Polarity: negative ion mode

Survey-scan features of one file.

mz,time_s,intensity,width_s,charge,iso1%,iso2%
821.335,360,8.1e0,4,-,-,-
529.020,360,5.8e1,6,-,-,-
475.736,360,2.6e1,4,-,-,-
1022.121,360,2.3e1,4,-,-,-
210.899,360,1.0e1,4,-,-,-
591.012,361,4.4e1,7,-,-,-
691.949,361,2.7e1,5,-,-,-
487.117,361,2.3e1,7,-,-,-
520.331,361,9.9e0,4,-,-,-
133.009,361,7.6e0,6,-,-,-
371.112,361,3.7e1,5,-,-,-
573.032,361,2.6e1,4,-,-,-
564.073,361,1.5e1,3,-,-,-
174.822,362,8.1e0,6,-,-,-
477.774,362,7.9e0,6,-,-,-
226.877,362,1.6e1,4,-,-,-
479.596,362,1.3e1,3,-,-,-
102.950,363,1.6e1,10,-,-,-
618.253,363,6.5e0,7,-,-,-
571.245,363,1.2e1,4,-,-,-
549.011,363,1.0e1,3,-,-,-
115.917,364,1.8e1,5,-,-,-
593.163,364,1.6e1,5,-,-,-
736.118,364,9.2e0,4,-,-,-
448.064,365,1.3e1,4,-,-,-
145.930,365,9.1e0,3,-,-,-
103.921,366,1.2e1,10,-,-,-
679.259,366,6.1e0,4,-,-,-
225.107,367,3.7e1,5,-,-,-
197.806,367,1.0e1,5,-,-,-
615.235,367,7.1e0,4,-,-,-
137.006,367,4.1e1,3,-,-,-
173.874,367,8.1e0,5,-,-,-
501.300,368,1.7e1,4,-,-,-
270.872,368,4.2e0,5,-,-,-
125.875,369,1.8e1,5,-,-,-
571.255,369,8.1e0,5,-,-,-
620.335,369,4.1e0,5,-,-,-
183.015,369,1.6e1,8,-,-,-
115.919,370,1.6e1,12,-,-,-
